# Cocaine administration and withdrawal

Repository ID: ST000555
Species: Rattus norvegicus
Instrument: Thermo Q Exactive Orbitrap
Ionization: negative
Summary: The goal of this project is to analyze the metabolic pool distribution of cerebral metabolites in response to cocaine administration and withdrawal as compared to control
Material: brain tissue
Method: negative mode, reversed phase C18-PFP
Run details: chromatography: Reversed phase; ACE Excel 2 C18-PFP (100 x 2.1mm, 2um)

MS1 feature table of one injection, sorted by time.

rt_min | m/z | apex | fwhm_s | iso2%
2.11 | 221.1 | 1.2e4 | 2 | -
2.12 | 376.9 | 4.3e4 | 2 | -
2.12 | 363.1 | 4.2e4 | 2 | 12
2.12 | 669.1 | 3.1e4 | 3 | -
2.12 | 864.0 | 2.6e4 | 2 | -
2.12 | 537.1 | 2.2e4 | 2 | -
2.12 | 399.1 | 1.2e4 | 2 | -
2.12 | 689.7 | 7.3e3 | 2 | -
2.12 | 886.2 | 5.9e3 | 3 | -
2.13 | 260.2 | 2.6e4 | 2 | -
2.13 | 514.4 | 2.4e4 | 2 | -
2.13 | 236.1 | 1.9e4 | 2 | -
2.13 | 677.2 | 1.9e4 | 2 | -
2.13 | 539.2 | 8.4e3 | 2 | -
2.13 | 424.1 | 7.3e3 | 3 | -
2.13 | 888.2 | 7.2e3 | 4 | -
2.13 | 212.0 | 7.0e3 | 2 | -
2.14 | 675.2 | 2.3e4 | 2 | -
2.14 | 348.1 | 1.4e4 | 3 | -
2.14 | 164.1 | 1.0e4 | 3 | -
2.14 | 587.0 | 7.8e3 | 2 | -
2.14 | 615.1 | 7.2e3 | 3 | -
2.14 | 518.2 | 4.5e4 | 3 | -
2.14 | 576.2 | 3.0e4 | 2 | -
2.14 | 545.0 | 2.9e4 | 2 | -
2.14 | 705.1 | 1.8e4 | 4 | -
2.14 | 707.2 | 1.8e4 | 2 | -
2.14 | 845.2 | 1.2e4 | 3 | -
2.14 | 612.4 | 8.8e3 | 2 | -
2.14 | 288.2 | 8.6e3 | 2 | -
2.14 | 802.9 | 6.6e3 | 3 | -
2.15 | 874.9 | 3.5e4 | 2 | -
2.15 | 682.3 | 2.3e4 | 3 | -
2.15 | 735.2 | 2.0e4 | 2 | -
2.15 | 736.2 | 1.9e4 | 3 | -
2.15 | 378.1 | 1.2e4 | 3 | -
2.15 | 557.9 | 8.6e3 | 3 | -
2.15 | 833.2 | 8.5e3 | 3 | -
2.15 | 932.9 | 6.7e3 | 2 | -
2.15 | 936.0 | 6.5e3 | 6 | -
2.16 | 598.2 | 1.8e4 | 1 | -
2.16 | 737.2 | 1.6e4 | 2 | -
2.16 | 773.9 | 1.2e4 | 2 | -
2.16 | 960.1 | 7.5e3 | 3 | -
2.16 | 913.8 | 5.3e3 | 4 | -
2.16 | 954.2 | 5.0e3 | 3 | -
2.16 | 194.1 | 3.0e4 | 2 | 7
2.16 | 392.1 | 2.7e4 | 2 | -
2.16 | 587.4 | 1.9e4 | 2 | -
2.16 | 454.1 | 1.6e4 | 2 | -
2.16 | 394.3 | 1.5e4 | 3 | -
2.16 | 692.3 | 1.1e4 | 5 | -
2.16 | 921.6 | 1.0e4 | 3 | -
2.16 | 811.3 | 8.5e3 | 3 | -
2.16 | 597.5 | 7.2e3 | 3 | -
2.16 | 372.2 | 6.6e3 | 2 | -
2.16 | 624.0 | 6.6e3 | 4 | -
2.16 | 201.2 | 5.7e3 | 3 | -
2.16 | 983.0 | 5.7e3 | 6 | -
2.16 | 311.2 | 5.4e3 | 8 | -
2.16 | 672.1 | 5.1e3 | 6 | -
2.17 | 859.3 | 3.3e4 | 2 | -
2.17 | 647.3 | 3.1e4 | 2 | -
2.17 | 563.1 | 2.8e4 | 2 | -
2.17 | 603.9 | 1.9e4 | 2 | -
2.17 | 726.9 | 1.8e4 | 2 | -
2.17 | 335.2 | 1.8e4 | 2 | -
2.17 | 664.3 | 1.0e4 | 2 | -
2.17 | 267.2 | 9.8e3 | 4 | -
2.17 | 691.1 | 9.4e3 | 5 | -
2.17 | 336.2 | 8.3e3 | 3 | -
2.17 | 881.5 | 8.1e3 | 2 | -
2.17 | 278.3 | 7.4e3 | 2 | -
2.17 | 236.1 | 7.3e3 | 3 | -
2.17 | 603.1 | 7.2e3 | 1 | -
2.17 | 316.2 | 6.6e3 | 4 | -
2.17 | 315.2 | 6.5e3 | 3 | -
2.17 | 628.1 | 6.5e3 | 2 | -
2.17 | 663.2 | 6.3e3 | 5 | -
2.17 | 609.3 | 6.0e3 | 2 | -
2.17 | 320.2 | 5.5e3 | 5 | -
2.17 | 331.2 | 5.1e3 | 3 | -
2.17 | 952.3 | 5.1e3 | 5 | -
2.17 | 491.8 | 5.1e3 | 5 | -
2.18 | 650.4 | 4.0e4 | 2 | -
2.18 | 254.0 | 3.8e4 | 2 | -
2.18 | 625.9 | 1.9e4 | 2 | -
2.18 | 438.4 | 1.8e4 | 2 | -
2.18 | 252.9 | 1.6e4 | 2 | -
2.18 | 588.1 | 1.5e4 | 4 | -
2.18 | 455.2 | 1.2e4 | 2 | -
2.18 | 858.3 | 1.1e4 | 4 | -
2.18 | 522.3 | 1.1e4 | 2 | -
2.18 | 665.4 | 1.0e4 | 2 | -
2.18 | 244.2 | 9.7e3 | 2 | -
2.18 | 523.2 | 8.0e3 | 2 | -
2.18 | 761.2 | 7.7e3 | 2 | -
2.18 | 158.2 | 7.6e3 | 5 | -
2.18 | 379.3 | 7.5e3 | 1 | -
2.18 | 600.1 | 6.6e3 | 2 | -
2.18 | 154.1 | 6.4e3 | 3 | -
2.18 | 477.3 | 6.1e3 | 2 | -
2.18 | 537.3 | 5.4e3 | 2 | -
2.18 | 643.3 | 4.6e4 | 3 | 18
2.18 | 731.2 | 4.3e4 | 2 | -
2.18 | 642.2 | 1.6e4 | 2 | -
2.18 | 275.1 | 1.4e4 | 3 | -
2.18 | 548.1 | 1.3e4 | 3 | -
2.18 | 433.3 | 1.2e4 | 2 | -
2.18 | 596.2 | 1.2e4 | 2 | -
2.18 | 231.2 | 1.1e4 | 2 | -
2.18 | 854.3 | 1.1e4 | 2 | -
2.18 | 314.2 | 1.1e4 | 4 | -
2.18 | 705.6 | 1.1e4 | 3 | -
2.18 | 804.0 | 1.0e4 | 2 | -
2.18 | 306.1 | 9.6e3 | 2 | -
2.18 | 452.2 | 7.7e3 | 2 | -
2.18 | 879.6 | 7.6e3 | 2 | -
2.18 | 873.3 | 7.4e3 | 2 | -
2.18 | 661.4 | 7.4e3 | 5 | -
2.18 | 868.5 | 6.9e3 | 2 | -
2.18 | 235.2 | 6.8e3 | 2 | -
2.18 | 302.2 | 6.5e3 | 6 | -
2.18 | 593.3 | 6.4e3 | 4 | -
2.18 | 700.1 | 6.3e3 | 4 | -
2.18 | 472.2 | 6.2e3 | 2 | -
2.18 | 877.1 | 5.9e3 | 5 | -
2.18 | 531.0 | 5.9e3 | 2 | -
2.18 | 579.2 | 5.9e3 | 7 | -
2.18 | 908.3 | 5.7e3 | 3 | -
2.18 | 668.2 | 5.7e3 | 7 | -
2.18 | 657.3 | 5.6e3 | 2 | -
2.18 | 791.1 | 5.5e3 | 7 | -
2.18 | 485.2 | 5.4e3 | 4 | -
2.18 | 744.1 | 5.3e3 | 2 | -
2.18 | 807.6 | 5.1e3 | 4 | -
2.19 | 434.3 | 3.5e4 | 2 | 19
2.19 | 844.2 | 3.0e4 | 2 | -
2.19 | 340.2 | 2.8e4 | 2 | 16
2.19 | 706.0 | 2.7e4 | 3 | -
2.19 | 349.3 | 2.2e4 | 2 | 22
2.19 | 640.4 | 2.0e4 | 2 | -
2.19 | 559.9 | 1.9e4 | 2 | -
2.19 | 646.3 | 1.8e4 | 4 | -
2.19 | 849.3 | 1.7e4 | 2 | 16
2.19 | 568.0 | 1.4e4 | 4 | -
2.19 | 641.2 | 1.4e4 | 2 | -
2.19 | 520.2 | 1.3e4 | 7 | -
2.19 | 572.3 | 1.2e4 | 3 | -
2.19 | 259.0 | 1.2e4 | 4 | -
2.19 | 869.5 | 1.1e4 | 2 | -
2.19 | 303.2 | 9.5e3 | 2 | -
2.19 | 630.1 | 8.3e3 | 2 | -
2.19 | 846.3 | 8.3e3 | 2 | -
2.19 | 312.2 | 7.9e3 | 4 | -
2.19 | 116.2 | 7.8e3 | 2 | -
2.19 | 864.4 | 7.1e3 | 3 | -
2.19 | 527.3 | 6.4e3 | 2 | -
2.19 | 662.3 | 6.4e3 | 3 | -
2.19 | 451.2 | 6.0e3 | 3 | -
2.19 | 702.5 | 5.4e3 | 3 | -
2.19 | 734.3 | 5.3e3 | 5 | -
2.20 | 248.9 | 4.0e4 | 2 | -
2.20 | 632.0 | 1.6e4 | 2 | -
2.20 | 553.2 | 1.3e4 | 4 | -
2.20 | 677.1 | 1.1e4 | 2 | -
2.20 | 339.2 | 1.1e4 | 2 | -
2.20 | 591.3 | 9.9e3 | 4 | -
2.20 | 463.2 | 8.9e3 | 3 | -
2.20 | 655.2 | 8.2e3 | 4 | -
2.20 | 667.1 | 7.8e3 | 5 | -
2.20 | 974.0 | 7.1e3 | 3 | -
2.20 | 324.2 | 6.9e3 | 2 | -
2.20 | 777.2 | 6.6e3 | 2 | -
2.20 | 898.0 | 6.3e3 | 2 | -
2.20 | 378.9 | 6.0e3 | 3 | -
2.20 | 590.2 | 5.9e3 | 3 | -
2.20 | 866.3 | 5.7e3 | 3 | -
2.20 | 281.2 | 5.7e3 | 4 | -
2.20 | 578.2 | 5.5e3 | 2 | -
2.20 | 670.2 | 5.1e3 | 9 | -
2.20 | 301.1 | 2.6e4 | 2 | -
2.20 | 178.1 | 1.5e4 | 3 | -
2.20 | 724.0 | 1.2e4 | 2 | -
2.20 | 615.5 | 1.2e4 | 3 | -
2.20 | 862.3 | 9.0e3 | 2 | -
2.20 | 611.9 | 8.7e3 | 3 | -
2.20 | 673.2 | 7.4e3 | 3 | -
2.20 | 658.3 | 7.2e3 | 4 | -
2.20 | 174.2 | 7.1e3 | 2 | -
2.20 | 488.3 | 6.1e3 | 3 | -
2.20 | 583.9 | 6.1e3 | 3 | -
2.20 | 528.3 | 5.9e3 | 4 | -
2.20 | 390.2 | 5.8e3 | 3 | -
2.20 | 967.2 | 5.3e3 | 4 | -
2.20 | 981.1 | 5.3e3 | 5 | -
2.21 | 445.0 | 4.2e4 | 2 | 11
2.21 | 420.3 | 3.7e4 | 2 | -
2.21 | 258.2 | 3.4e4 | 2 | -
2.21 | 172.2 | 2.4e4 | 2 | -
